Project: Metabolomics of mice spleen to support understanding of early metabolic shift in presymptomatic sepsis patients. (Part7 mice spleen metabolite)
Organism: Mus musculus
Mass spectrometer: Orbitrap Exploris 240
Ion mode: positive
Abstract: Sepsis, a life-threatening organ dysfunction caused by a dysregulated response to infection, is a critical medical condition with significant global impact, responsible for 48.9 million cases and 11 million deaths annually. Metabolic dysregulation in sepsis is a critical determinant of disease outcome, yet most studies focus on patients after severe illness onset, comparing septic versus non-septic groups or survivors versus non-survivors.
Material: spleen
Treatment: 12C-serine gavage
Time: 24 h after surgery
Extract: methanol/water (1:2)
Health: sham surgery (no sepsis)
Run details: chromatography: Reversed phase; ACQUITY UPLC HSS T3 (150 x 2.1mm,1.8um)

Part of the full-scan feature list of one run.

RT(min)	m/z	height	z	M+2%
6.29	779.874	9.4e5	2	-
6.29	438.714	8.8e5	-	-
6.29	754.098	8.7e5	3	-
6.29	527.282	8.4e5	-	-
6.29	573.816	8.4e5	2	-
6.29	842.771	8.0e5	-	-
6.29	632.080	7.3e5	-	-
6.29	566.327	5.3e5	-	-
6.29	568.818	4.9e5	-	-
6.29	209.138	4.8e5	-	-
6.29	855.136	4.2e5	3	-
6.29	607.307	4.2e5	-	-
6.29	423.260	3.9e5	-	-
6.29	515.355	3.9e5	-	-
6.29	705.408	3.3e5	-	-
6.29	891.110	3.0e5	-	-
6.29	558.812	2.9e5	-	-
6.30	275.160	2.6e6	1	-
6.30	643.301	2.5e6	2	-
6.30	507.912	1.7e6	3	-
6.30	777.332	1.7e6	2	-
6.30	518.558	1.1e6	3	-
6.30	744.356	9.8e5	-	-
6.30	659.269	9.7e5	-	-
6.30	315.132	7.7e5	-	-
6.30	496.573	6.8e5	3	-
6.30	788.324	6.2e5	-	-
6.30	577.293	5.1e5	-	-
6.30	548.968	4.9e5	-	-
6.30	397.244	4.9e5	-	-
6.30	654.291	3.5e5	-	-
6.30	680.363	3.2e5	-	-
6.31	761.364	2.8e6	2	-
6.31	520.964	1.5e6	3	-
6.31	561.320	1.5e6	-	-
6.31	527.355	1.1e6	-	-
6.31	358.207	6.4e5	-	-
6.31	786.432	4.7e5	-	-
6.31	83.487	3.3e5	-	-
6.31	815.444	3.0e5	-	-
6.32	213.160	2.1e6	-	-
6.32	477.251	2.1e6	2	-
6.32	532.371	1.9e6	-	-
6.32	658.690	1.4e6	3	-
6.32	269.126	8.9e5	-	-
6.32	324.189	8.2e5	-	-
6.32	441.788	7.8e5	2	-
6.32	430.302	6.6e5	-	-
6.32	924.879	6.4e5	-	-
6.32	780.941	4.8e5	2	-
6.33	267.134	2.9e6	-	-
6.33	330.142	1.7e6	-	-
6.33	447.318	1.6e6	-	-
6.33	496.276	1.6e6	3	-
6.33	132.102	1.4e6	-	-
6.33	552.337	1.3e6	1	-
6.33	331.095	1.1e6	-	-
6.33	232.167	1.0e6	-	-
6.33	185.165	8.4e5	-	-
6.33	187.108	8.4e5	-	-
6.33	575.086	8.3e5	-	-
6.33	538.324	8.3e5	-	-
6.33	886.143	7.3e5	3	-
6.33	897.121	5.7e5	-	-
6.33	548.269	3.4e5	-	-
6.33	211.144	3.2e5	-	-
6.33	163.977	2.9e5	-	-
6.34	467.286	2.9e6	-	-
6.34	443.883	2.8e6	3	-
6.34	729.350	2.4e6	2	-
6.34	295.165	2.4e6	-	-
6.34	381.729	2.1e6	2	-
6.34	665.321	2.1e6	2	-
6.34	486.569	1.9e6	3	-
6.34	665.109	1.9e6	-	-
6.34	781.771	1.8e6	3	-
6.34	452.730	1.7e6	-	-
6.34	527.892	1.7e6	-	-
6.34	665.359	1.7e6	-	-
6.34	269.095	1.7e6	-	-
6.34	528.093	1.7e6	-	-
6.34	836.416	1.6e6	2	-
6.34	673.093	1.5e6	-	-
6.34	492.298	1.4e6	2	-
6.34	908.978	1.1e6	2	-
6.34	664.859	1.1e6	-	-
6.34	527.692	9.9e5	-	-
6.34	766.111	9.7e5	3	-
6.34	727.384	9.7e5	-	-
6.34	672.842	9.2e5	2	-
6.34	528.293	9.0e5	-	-
6.34	727.585	8.5e5	-	-
6.34	909.228	8.2e5	-	-
6.34	73.319	8.0e5	-	-
6.34	467.225	7.9e5	-	-
6.34	73.263	7.4e5	-	-
6.34	665.610	6.3e5	-	-
6.34	574.835	6.3e5	-	-
6.34	586.830	6.2e5	-	-
6.34	402.200	5.7e5	-	-
6.34	727.790	5.6e5	-	-
6.34	599.375	5.1e5	-	-
6.34	338.148	5.0e5	-	-
6.34	391.201	4.8e5	-	-
6.34	687.369	4.0e5	-	-
6.34	587.081	4.0e5	-	-
6.34	525.328	3.9e5	-	-
6.34	475.278	3.9e5	-	-
6.35	574.641	2.4e6	3	-
6.35	130.159	2.1e6	-	-
6.35	681.873	2.0e6	-	-
6.35	259.105	1.4e6	-	-
6.35	907.825	1.2e6	3	-
6.35	397.261	1.0e6	2	-
6.35	353.722	8.9e5	-	-
6.35	545.298	6.1e5	-	-
6.35	584.300	4.7e5	-	-
6.35	417.217	4.6e5	-	-
6.35	861.458	4.5e5	-	-
6.35	678.589	4.0e5	-	-
6.35	330.202	3.8e5	-	-
6.36	662.867	2.9e6	2	-
6.36	517.269	2.3e6	2	-
6.36	546.267	2.1e6	2	-
6.36	699.131	1.8e6	-	-
6.36	292.129	1.7e6	-	-
6.36	693.831	1.5e6	2	-
6.36	462.890	1.1e6	3	-
6.36	481.751	8.1e5	-	-
6.36	883.487	8.1e5	3	-
6.36	843.791	7.7e5	3	-
6.36	199.144	7.0e5	-	-
6.36	699.632	6.9e5	-	-
6.36	839.119	6.8e5	3	-
6.36	393.213	6.3e5	-	-
6.36	407.767	5.6e5	-	-
6.36	633.597	5.3e5	-	-
6.36	530.695	5.3e5	-	-
6.36	629.592	3.9e5	2	-
6.37	627.833	1.2e6	2	-
6.37	698.881	1.2e6	2	-
6.37	622.992	1.2e6	3	-
6.37	327.201	1.1e6	-	-
6.37	657.429	6.1e5	-	-
6.37	418.891	5.9e5	3	-
6.37	667.400	5.9e5	-	-
6.37	530.896	5.0e5	-	-
6.37	530.495	3.4e5	-	-
6.38	329.150	2.8e6	1	-
6.38	404.193	2.0e6	-	-
6.38	483.293	1.8e6	-	-
6.38	319.140	1.8e6	-	-
6.38	333.156	1.4e6	-	-
6.38	272.186	1.0e6	-	-
6.38	287.137	9.8e5	-	-
6.38	684.876	9.4e5	2	-
6.38	426.175	7.7e5	-	-
6.38	681.836	7.5e5	2	-
6.38	262.118	6.8e5	-	-
6.38	728.467	5.9e5	-	-
6.40	582.775	3.0e6	2	-
6.40	433.879	2.2e6	3	-
6.40	723.732	1.6e6	3	-
6.40	188.152	1.6e6	-	-
6.40	736.713	1.2e6	3	-
6.40	384.549	1.1e6	-	-
6.40	684.625	8.3e5	2	-
6.40	495.769	7.0e5	-	-
6.40	512.918	6.2e5	-	-
6.40	537.256	5.7e5	3	-
6.40	634.315	5.4e5	3	-
6.40	235.111	5.3e5	-	-
6.40	596.791	4.8e5	-	-
6.40	724.734	4.4e5	-	-
6.40	768.872	4.4e5	-	-
6.40	253.164	4.3e5	-	-
6.40	760.399	3.3e5	3	-
6.41	471.301	1.4e6	2	-
6.41	734.118	9.5e5	2	-
6.41	332.218	9.3e5	-	-
6.41	439.266	8.7e5	-	-
6.41	601.569	8.6e5	-	-
6.41	756.082	8.5e5	3	-
6.41	583.351	8.5e5	3	-
6.41	811.450	7.9e5	2	-
6.41	801.424	7.9e5	3	-
6.41	601.319	6.1e5	2	-
6.41	797.386	5.3e5	-	-
6.41	354.200	5.2e5	-	-
6.41	774.860	5.0e5	-	-
6.41	739.866	4.4e5	-	-
6.41	458.309	4.2e5	-	-
6.41	794.418	3.0e5	-	-
6.42	163.075	2.9e6	-	-
6.42	547.257	2.6e6	2	-
6.42	960.515	2.2e6	3	-
6.42	149.074	2.2e6	-	-
6.42	576.913	2.0e6	-	-
6.42	577.113	1.9e6	-	-
6.42	202.084	1.9e6	-	-
6.42	726.385	1.6e6	2	-
6.42	576.712	1.6e6	-	-
6.42	261.127	1.5e6	-	-
6.42	726.635	1.1e6	-	-
6.42	581.790	1.1e6	2	-
6.42	121.065	1.0e6	-	-
6.42	413.761	9.8e5	-	-
6.42	734.368	8.5e5	2	-
6.42	726.133	7.4e5	-	-
6.42	577.514	6.1e5	-	-
6.42	611.838	5.8e5	2	-
6.42	80.100	5.6e5	-	-
6.42	80.127	4.3e5	-	-
6.42	445.759	3.5e5	-	-
6.43	301.119	1.9e6	-	-
6.43	306.145	1.5e6	-	-
6.43	692.361	1.4e6	1	-
6.43	371.229	1.0e6	-	-
6.43	649.342	7.7e5	-	-
6.43	326.208	4.2e5	-	-
6.44	390.740	1.7e6	-	-
6.44	412.259	1.6e6	3	-
6.44	661.358	7.0e5	1	-
6.44	366.202	6.8e5	-	-
6.44	594.022	6.7e5	-	-
6.44	581.625	5.8e5	-	-
6.44	347.171	5.2e5	-	-
6.44	613.655	4.7e5	3	-
6.45	530.273	2.9e6	3	-
6.45	877.205	2.8e6	2	-
6.45	794.906	2.6e6	1	-
6.45	742.647	1.8e6	-	-
6.45	317.147	1.6e6	-	-
6.45	876.703	1.5e6	-	-
6.45	672.010	1.5e6	3	-
6.45	717.838	1.4e6	-	-
6.45	742.395	1.1e6	2	-
6.45	705.390	1.1e6	3	-
6.45	514.732	9.1e5	-	-
6.45	965.523	8.5e5	-	-
6.45	512.584	8.2e5	-	-
6.45	524.950	8.1e5	-	-
6.45	701.766	7.7e5	-	-
6.45	594.648	7.4e5	3	-
6.45	85.327	7.1e5	-	-
6.45	580.118	7.0e5	-	-
6.45	482.502	7.0e5	-	-
6.45	653.317	6.6e5	2	-
6.45	85.382	6.5e5	-	-
6.45	768.376	6.5e5	-	-
6.45	507.293	6.2e5	-	-
6.45	590.310	5.5e5	3	-
6.45	702.166	4.6e5	-	-
6.45	583.377	4.6e5	-	-
6.45	647.367	4.2e5	-	-
6.45	423.253	3.8e5	-	-
6.45	359.229	3.0e5	-	-
6.45	416.229	2.9e5	-	-
6.46	724.393	3.1e6	2	-
6.46	202.078	2.8e6	1	-
6.46	642.665	2.8e6	3	-
6.46	724.142	2.2e6	2	-
6.46	554.330	2.1e6	1	-
6.46	644.340	1.8e6	2	-
6.46	234.134	1.6e6	-	-
6.46	637.994	1.4e6	3	-
6.46	701.966	1.0e6	-	-
6.46	579.716	9.0e5	-	-
6.46	491.240	8.0e5	-	-
6.46	334.140	7.9e5	-	-
6.46	579.916	7.3e5	-	-
6.46	729.886	7.1e5	-	-
6.46	579.515	6.6e5	-	-
6.46	482.251	6.2e5	-	-
6.46	203.086	6.0e5	-	-
6.46	647.115	5.5e5	-	-
6.46	736.855	5.2e5	-	-
6.46	813.417	5.2e5	-	-
6.46	420.711	4.7e5	-	-
6.46	655.330	2.9e5	2	-
6.47	596.834	3.1e6	-	-
6.47	596.584	2.1e6	2	-
6.47	652.854	1.7e6	2	-
6.47	583.835	1.4e6	-	-
6.47	583.584	1.3e6	-	-
6.47	597.337	1.0e6	-	-
6.47	421.256	8.3e5	-	-
6.47	316.223	7.4e5	-	-
6.47	777.777	6.0e5	-	-
6.47	718.880	5.1e5	-	-
6.47	600.824	4.9e5	-	-
6.47	491.907	4.9e5	-	-
6.47	968.501	4.5e5	-	-
6.47	751.888	4.2e5	-	-
6.47	778.445	4.2e5	-	-
6.48	595.664	2.6e6	3	-
6.48	818.789	2.3e6	3	-
6.48	314.090	2.2e6	1	-
6.48	159.092	1.4e6	-	-
6.48	850.431	8.8e5	2	-
6.48	614.594	7.1e5	-	-
6.48	513.275	7.0e5	-	-
6.48	117.070	6.2e5	-	-
6.48	612.320	6.1e5	3	-
6.48	892.991	5.2e5	2	-
6.48	267.168	4.6e5	-	-
6.48	170.060	4.0e5	-	-
6.50	609.307	1.9e6	1	-
6.50	688.844	1.4e6	-	-
6.50	768.903	1.1e6	2	-
6.50	356.161	1.1e6	-	-
6.50	185.128	9.5e5	-	-
6.50	848.810	8.9e5	-	-
6.50	768.651	7.7e5	2	-
6.50	671.401	6.6e5	3	-
6.50	440.250	4.8e5	-	-
6.50	588.795	3.7e5	-	-
6.51	748.385	2.1e6	-	-
6.51	748.135	2.1e6	2	-
6.51	747.883	1.4e6	1	-
6.51	538.269	1.3e6	-	-
6.51	732.367	1.2e6	2	-
6.51	559.671	1.1e6	3	-
6.51	585.831	8.9e5	2	-
6.51	316.127	7.3e5	-	-
6.51	598.709	5.7e5	-	-
6.51	683.627	5.0e5	-	-
6.51	772.656	5.0e5	-	-
6.51	598.910	4.9e5	-	-
6.51	421.212	4.9e5	-	-
6.51	104.053	4.7e5	-	-
6.51	615.524	4.5e5	-	-
6.51	772.902	3.5e5	2	-
6.52	227.175	2.5e6	1	-
6.52	790.911	2.4e6	-	-
6.52	790.661	2.2e6	2	-
6.52	528.935	2.1e6	3	-
6.52	600.336	1.7e6	3	-
6.52	632.730	1.4e6	-	-
6.52	776.102	1.4e6	-	-
6.52	373.281	1.3e6	-	-
6.52	790.410	1.2e6	1	-
6.52	776.770	1.1e6	-	-
6.52	438.551	9.7e5	3	-
6.52	632.931	9.2e5	-	-
6.52	657.323	8.6e5	2	-
6.52	792.899	7.6e5	2	-
6.52	794.164	6.7e5	2	-
6.52	799.781	5.6e5	3	-
6.52	524.812	4.6e5	2	-
6.52	635.733	4.3e5	-	-
6.52	635.333	3.7e5	-	-
6.53	387.260	2.4e6	-	-
6.53	401.287	2.0e6	-	-
6.53	533.348	1.8e6	2	-
6.53	309.145	1.6e6	-	-
6.53	618.098	1.4e6	2	-
6.53	166.086	1.2e6	-	-
6.53	823.460	1.1e6	3	-
6.53	617.847	1.1e6	2	-
6.53	72.081	9.8e5	-	-
6.53	320.124	9.5e5	-	-
6.53	244.174	7.3e5	-	-
6.53	632.529	6.3e5	-	-
6.53	633.131	6.2e5	-	-
6.53	409.242	6.1e5	-	-
6.53	635.533	5.7e5	-	-
6.53	446.259	5.0e5	-	-
6.53	578.803	4.1e5	-	-
6.53	472.800	4.0e5	-	-
6.53	792.784	3.5e5	-	-
6.53	670.143	3.0e5	-	-
6.54	614.076	1.8e6	-	-
6.54	616.936	1.4e6	-	-
6.54	617.137	1.3e6	-	-
6.54	694.853	1.3e6	2	-
6.54	613.826	1.2e6	2	-
6.54	695.105	1.1e6	-	-
6.54	616.736	1.1e6	-	-
6.54	571.962	9.4e5	3	-
6.54	837.427	8.7e5	-	-
6.54	666.097	8.4e5	-	-
6.54	818.098	8.4e5	3	-
6.54	837.177	7.8e5	2	-
6.54	653.317	6.7e5	2	-
6.54	717.704	6.1e5	-	-
6.54	887.459	5.9e5	3	-
6.54	528.683	5.6e5	-	-
6.54	669.943	5.5e5	-	-
6.54	76.624	5.3e5	-	-
6.54	528.482	5.2e5	-	-
6.54	174.149	5.1e5	-	-
6.54	551.487	5.0e5	-	-
6.54	665.846	4.9e5	2	-
6.54	776.164	4.8e5	-	-
6.54	836.927	4.7e5	-	-
6.54	633.331	4.2e5	-	-
6.54	936.781	4.2e5	-	-
6.54	673.831	4.2e5	-	-
6.54	670.343	4.0e5	-	-
